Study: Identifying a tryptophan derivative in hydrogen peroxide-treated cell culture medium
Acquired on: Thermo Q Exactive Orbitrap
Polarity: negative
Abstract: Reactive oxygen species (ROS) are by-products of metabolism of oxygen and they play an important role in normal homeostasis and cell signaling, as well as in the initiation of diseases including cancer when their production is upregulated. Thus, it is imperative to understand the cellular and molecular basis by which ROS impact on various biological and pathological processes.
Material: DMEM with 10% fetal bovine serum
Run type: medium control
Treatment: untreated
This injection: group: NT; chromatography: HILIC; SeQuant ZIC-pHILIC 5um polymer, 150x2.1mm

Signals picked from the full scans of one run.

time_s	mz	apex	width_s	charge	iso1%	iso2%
581	156.9541	4.5e4	17	-	-	-
581	140.9646	4.0e4	35	-	-	-
581	574.0753	2.9e4	11	-	-	-
582	134.0350	2.2e5	7	-	-	-
582	130.0400	2.2e5	7	-	-	-
582	147.0666	2.1e5	7	-	-	-
582	123.0553	2.0e5	29	-	-	-
582	108.0192	2.0e5	7	-	-	-
582	105.0447	2.0e5	30	-	-	-
582	175.0618	1.9e5	7	-	-	-
582	68.0130	1.7e5	14	-	-	-
582	149.0459	1.7e5	7	-	-	-
582	90.0087	1.6e5	7	-	-	-
582	138.0663	1.6e5	7	-	-	-
582	162.0664	1.5e5	7	-	-	-
582	107.0240	1.4e5	7	-	-	-
582	111.0553	1.4e5	7	-	-	-
582	189.0775	1.3e5	7	-	-	-
582	172.0621	1.2e5	7	-	-	-
582	161.0461	1.1e5	6	-	-	-
582	121.0397	1.1e5	7	-	-	-
582	144.0557	9.1e4	7	-	-	-
582	187.0620	8.4e4	7	-	-	-
582	160.0507	7.9e4	7	-	-	-
582	162.0776	7.4e4	7	-	-	-
582	158.0463	7.0e4	7	-	-	-
582	106.0599	6.7e4	10	-	-	-
582	135.0666	6.6e4	15	-	-	-
582	201.0776	5.9e4	7	-	-	-
582	166.0612	5.8e4	7	-	-	-
582	117.0196	5.8e4	33	-	-	-
582	173.0461	5.8e4	7	-	-	-
582	125.0346	5.6e4	35	-	-	-
582	151.0616	5.5e4	7	-	-	-
582	93.0084	5.3e4	7	-	-	-
582	174.0664	5.2e4	6	-	-	-
582	188.0571	5.1e4	7	-	-	-
582	166.9565	5.0e4	34	-	-	-
582	104.0243	5.0e4	9	-	-	-
582	69.0083	4.9e4	9	-	-	-
582	203.0933	4.9e4	6	-	-	-
582	146.0350	4.8e4	7	-	-	-
582	183.0669	4.8e4	7	-	-	-
582	243.0997	4.8e4	7	-	-	-
582	119.0240	4.6e4	7	-	-	-
582	196.0623	4.3e4	6	-	-	-
582	164.0456	4.3e4	4	-	-	-
582	127.0502	4.2e4	28	-	-	-
582	140.0707	4.2e4	22	-	-	-
582	139.0503	4.1e4	7	-	-	-
582	573.0785	4.0e4	13	-	-	-
582	164.0568	3.8e4	15	-	-	-
582	230.1044	3.8e4	15	-	-	-
582	156.0558	3.8e4	7	-	-	-
582	158.0715	3.8e4	7	-	-	-
582	143.0354	3.6e4	37	-	-	-
582	207.0882	3.6e4	8	-	-	-
582	218.0488	3.5e4	13	-	-	-
582	200.0572	3.5e4	7	-	-	-
582	179.0568	3.5e4	7	-	-	-
582	178.0614	3.3e4	7	-	-	-
582	147.0304	3.1e4	54	-	-	-
582	150.0299	3.0e4	6	-	-	-
582	94.0400	2.9e4	8	-	-	-
582	572.0817	2.8e4	11	-	-	-
582	119.0352	2.8e4	7	-	-	-
582	94.0288	2.8e4	60	-	-	-
582	217.0838	2.6e4	32	-	-	-
582	226.0731	2.6e4	18	-	-	-
582	232.0837	2.6e4	37	-	-	-
582	79.0291	2.6e4	7	-	-	-
582	180.0771	2.5e4	22	-	-	-
582	146.0463	2.5e4	17	-	-	-
583	67.0290	3.0e4	15	-	-	-
585	74.9927	9.5e4	129	1	11	-
585	267.0252	7.1e4	10	-	-	-
585	326.0916	6.2e4	13	-	-	-
585	384.1120	5.6e4	14	-	-	-
585	385.1089	4.3e4	14	-	-	-
585	383.1147	3.3e4	14	-	-	-
586	94.9965	8.0e4	14	-	-	-
586	419.0091	4.5e4	10	-	-	-
586	496.9867	2.4e4	7	-	-	-
588	129.0183	1.6e5	14	-	-	-
588	167.0202	5.4e4	12	-	-	-
588	164.0753	3.1e4	13	-	-	-
589	106.0592	4.8e4	11	-	-	-
590	415.9817	8.3e4	11	1	14	-
590	321.0894	7.9e4	11	-	-	-
590	161.0461	6.5e4	7	-	-	-
590	320.0923	5.7e4	11	-	-	-
590	214.0730	4.6e4	26	-	-	-
590	237.0892	3.4e4	8	-	-	-
590	242.0516	2.9e4	14	-	-	-
590	306.0423	2.8e4	35	-	-	-
590	359.9864	2.6e4	12	-	-	-
590	165.0372	2.6e4	8	-	-	-
592	186.0199	1.6e5	12	-	-	-
592	351.0669	1.4e5	9	-	-	-
592	248.0209	1.0e5	12	-	-	-
592	165.0185	9.8e4	132	-	-	-
592	204.0306	9.7e4	13	-	-	-
592	94.9626	7.7e4	18	-	-	-
592	100.0393	6.5e4	16	-	-	-
592	339.0028	6.3e4	11	1	23	-
592	170.0517	5.8e4	12	-	-	-
592	270.0031	5.3e4	13	-	-	-
592	344.1024	5.3e4	9	-	-	-
592	226.0128	4.3e4	13	-	-	-
592	199.0008	3.1e4	9	-	-	-
592	169.9886	2.5e4	12	-	-	-
592	329.0849	2.3e4	8	-	-	-
596	125.8992	1.2e5	16	-	-	-
596	141.0296	4.4e4	11	-	-	-
596	110.9747	3.1e4	26	-	-	-
596	123.0189	2.5e4	25	-	-	-
598	173.8300	8.1e4	5	-	-	-
598	221.9969	5.0e4	7	-	-	-
600	149.0460	1.4e5	18	-	-	-
600	173.0825	9.0e4	25	-	-	-
600	161.0461	7.9e4	11	-	-	-
600	106.0201	6.7e4	8	-	-	-
600	184.0623	6.6e4	20	-	-	-
600	201.0777	4.7e4	18	-	-	-
600	135.0302	4.6e4	17	-	-	-
600	199.0732	4.1e4	16	-	-	-
600	176.0570	3.7e4	17	-	-	-
600	164.0456	3.5e4	14	-	-	-
600	191.0568	2.8e4	17	-	-	-
600	123.0302	2.6e4	35	-	-	-
600	170.0464	2.4e4	35	-	-	-
601	171.8326	1.4e5	11	-	-	-
601	170.7919	3.6e4	10	-	-	-
601	172.7887	2.9e4	6	-	-	-
601	230.9162	2.8e4	6	-	-	-
603	115.0026	9.5e4	11	-	-	-
603	175.8275	5.2e4	13	-	-	-
603	152.9383	3.7e4	9	-	-	-
603	178.8223	2.8e4	13	-	-	-
604	197.8073	1.2e5	14	-	-	-
604	195.8102	9.1e4	13	-	-	-
604	171.8308	7.6e4	11	-	-	-
604	137.0459	5.4e4	18	-	-	-
604	140.0456	4.8e4	17	-	-	-
604	152.0456	4.5e4	26	-	-	-
604	193.0725	4.1e4	17	-	-	-
604	270.8985	3.7e4	13	-	-	-
604	76.9578	3.3e4	19	-	-	-
604	186.0433	2.6e4	13	-	-	-
606	215.0323	1.2e5	18	-	-	-
606	268.9014	9.5e4	13	-	-	-
606	199.8044	5.5e4	16	-	-	-
606	338.0628	4.8e4	10	-	-	-
606	118.9172	4.6e4	9	-	-	-
606	217.0294	4.2e4	16	-	-	-
606	208.8807	4.1e4	10	-	-	-
606	119.9459	3.4e4	16	-	-	-
606	123.0666	2.8e4	26	-	-	-
607	134.8936	2.0e5	16	-	-	-
607	132.9533	1.4e5	13	-	-	-
607	74.9608	1.2e5	19	-	-	-
607	250.0931	6.4e4	12	-	-	-
607	161.0462	6.1e4	8	-	-	-
607	94.9918	5.3e4	172	-	-	-
607	326.0650	4.2e4	10	-	-	-
607	252.8840	3.0e4	7	-	-	-
607	254.8819	2.7e4	8	-	-	-
607	122.0713	2.6e4	20	-	-	-
607	212.8389	2.3e4	13	-	-	-
608	212.9280	1.7e5	11	-	-	-
608	155.9102	1.6e5	11	-	-	-
608	364.8896	1.4e5	14	1	18	47
608	165.0396	1.3e5	9	-	-	-
608	157.9073	1.2e5	11	1	13	23
608	160.0605	1.2e5	10	-	-	-
608	251.0901	6.9e4	12	-	-	-
608	285.1144	5.2e4	11	-	-	-
608	266.8040	4.5e4	10	-	-	-
608	118.9507	3.4e4	23	-	-	-
608	290.0883	3.3e4	13	-	-	-
608	182.9293	3.2e4	7	-	-	-
608	236.0773	2.5e4	10	-	-	-
610	287.9116	2.2e5	13	1	10	39
610	285.0456	2.1e5	10	-	-	-
610	311.9121	1.7e5	22	-	-	-
610	233.9240	8.2e4	16	-	-	-
610	390.8862	7.4e4	20	-	-	-
610	268.8011	7.3e4	11	-	-	-
610	245.0432	7.0e4	23	-	-	-
610	316.0806	6.9e4	7	-	-	-
610	290.9058	5.8e4	12	-	-	-
610	136.8907	5.7e4	22	-	-	-
610	406.9027	5.5e4	19	-	-	-
610	335.9023	5.5e4	22	-	-	-
610	234.9212	5.3e4	17	-	-	-
610	270.7981	5.2e4	11	-	-	-
610	284.0493	4.6e4	11	-	-	-
610	363.0233	4.3e4	8	-	-	-
610	262.7840	3.6e4	10	-	-	-
610	414.8762	3.6e4	15	-	-	-
